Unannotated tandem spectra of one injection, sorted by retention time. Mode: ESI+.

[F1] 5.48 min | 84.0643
# MODERATE
70.997
# MAJOR
56.050

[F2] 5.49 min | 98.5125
# MAJOR
56.966

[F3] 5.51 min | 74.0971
# MINOR
57.071
# MODERATE
56.050; 57.034
# MAJOR
74.097

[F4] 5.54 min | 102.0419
# MODERATE
70.013; 88.024
# MAJOR
56.965; 79.018

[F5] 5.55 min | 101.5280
# MODERATE
70.013; 88.024
# MAJOR
56.965; 79.018

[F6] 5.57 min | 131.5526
# MINOR
60.987; 104.009
# MODERATE
78.998; 97.008
# MAJOR
86.097; 99.004; 122.019

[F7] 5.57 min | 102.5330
# MODERATE
70.013; 88.024
# MAJOR
56.965; 79.018

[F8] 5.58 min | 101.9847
# MODERATE
70.013; 88.024
# MAJOR
56.965; 79.018

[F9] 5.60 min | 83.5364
# MODERATE
50.610; 69.623
# MAJOR
56.050

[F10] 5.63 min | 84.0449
# MODERATE
56.050
# MAJOR
84.045

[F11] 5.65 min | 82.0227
# MINOR
62.261; 69.417
# MODERATE
67.511; 70.615
# MAJOR
56.965

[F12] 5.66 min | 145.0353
# MINOR
62.930
# MODERATE
78.998; 97.008; 121.966; 145.035
# MAJOR
122.019

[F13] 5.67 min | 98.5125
# MAJOR
56.966

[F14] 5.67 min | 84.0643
# MAJOR
56.050

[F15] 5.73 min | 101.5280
# MODERATE
70.013; 88.024
# MAJOR
56.965; 79.018

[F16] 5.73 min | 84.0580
# MINOR
67.055
# MAJOR
56.050; 84.056

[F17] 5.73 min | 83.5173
# MAJOR
50.939; 56.050; 73.042

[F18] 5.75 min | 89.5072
# MODERATE
72.045
# MAJOR
72.081

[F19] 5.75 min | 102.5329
# MODERATE
70.013; 88.024
# MAJOR
56.965; 79.018

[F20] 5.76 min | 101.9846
# MODERATE
70.013; 88.024
# MAJOR
56.965; 79.018

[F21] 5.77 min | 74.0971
# MINOR
57.071; 61.909; 70.066
# MODERATE
56.050; 57.034
# MAJOR
74.097

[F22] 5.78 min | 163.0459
# MODERATE
80.946; 84.960; 105.034; 116.966; 122.019; 138.034; 139.982
# MAJOR
140.030; 163.046

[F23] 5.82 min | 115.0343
# MODERATE
79.914; 84.896
# MAJOR
69.071; 70.066

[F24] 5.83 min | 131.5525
# MINOR
69.070; 104.009
# MODERATE
78.998; 97.008
# MAJOR
86.097; 99.004; 122.019

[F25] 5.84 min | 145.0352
# MINOR
60.987; 104.009
# MODERATE
62.930; 78.998; 97.008; 121.966; 145.035
# MAJOR
122.019

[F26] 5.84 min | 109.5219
# MINOR
86.007
# MODERATE
77.999; 96.010
# MAJOR
87.004

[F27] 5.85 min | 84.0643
# MODERATE
57.070
# MAJOR
56.050

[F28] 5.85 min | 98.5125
# MAJOR
56.965

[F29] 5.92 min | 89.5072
# MODERATE
61.029; 70.066; 72.045
# MAJOR
72.081

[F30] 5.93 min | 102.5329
# MODERATE
70.013; 88.024
# MAJOR
56.965; 79.018

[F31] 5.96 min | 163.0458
# MINOR
80.946
# MODERATE
84.960; 105.034; 116.966; 122.020; 138.034; 139.982
# MAJOR
140.030; 163.046

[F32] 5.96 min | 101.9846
# MODERATE
70.013; 88.024
# MAJOR
56.965; 79.018

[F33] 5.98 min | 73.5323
# MODERATE
56.058; 61.599; 66.263; 68.312
# MAJOR
56.050; 57.034

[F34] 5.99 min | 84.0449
# MODERATE
56.050
# MAJOR
84.045

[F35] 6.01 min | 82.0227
# MODERATE
71.052; 71.056
# MAJOR
56.965

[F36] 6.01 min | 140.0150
# MODERATE
56.965; 114.089; 116.972
# MAJOR
74.097

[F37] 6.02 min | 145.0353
# MINOR
104.009
# MODERATE
62.930; 78.998; 97.008; 121.966; 145.035
# MAJOR
122.019

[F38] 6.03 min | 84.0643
# MODERATE
71.890
# MAJOR
56.050

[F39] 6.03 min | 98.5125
# MAJOR
56.965

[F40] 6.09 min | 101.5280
# MINOR
59.061
# MODERATE
70.013; 88.023
# MAJOR
56.965; 79.018

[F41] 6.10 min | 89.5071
# MINOR
71.069
# MODERATE
72.045
# MAJOR
72.081

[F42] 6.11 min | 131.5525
# MINOR
69.070; 104.009
# MODERATE
78.998; 97.008
# MAJOR
86.097; 99.004; 122.019

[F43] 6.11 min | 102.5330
# MODERATE
70.013; 88.024
# MAJOR
56.965; 79.018

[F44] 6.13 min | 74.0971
# MINOR
57.071; 71.176; 72.091
# MODERATE
56.050; 57.034
# MAJOR
74.097

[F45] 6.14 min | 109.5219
# MINOR
86.007
# MODERATE
77.999; 96.010
# MAJOR
87.004

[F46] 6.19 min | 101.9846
# MODERATE
70.013; 88.024
# MAJOR
56.965; 79.018

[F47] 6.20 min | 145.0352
# MINOR
104.009
# MODERATE
62.930; 78.998; 97.008; 121.966; 145.035
# MAJOR
122.019

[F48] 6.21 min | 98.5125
# MAJOR
56.965

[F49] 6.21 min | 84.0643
# MAJOR
56.050

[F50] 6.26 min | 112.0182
# MODERATE
59.003; 61.040; 68.008; 70.966; 75.001; 84.081; 86.019; 94.042
# MAJOR
56.965; 77.013; 89.002; 98.008

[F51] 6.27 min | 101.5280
# MINOR
59.061
# MODERATE
70.013; 88.024
# MAJOR
56.965; 79.018

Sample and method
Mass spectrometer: Q Exactive Plus
Method: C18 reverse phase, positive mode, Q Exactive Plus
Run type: pooled QC
Title: Universtiy of Oklahoma USA soils 2019
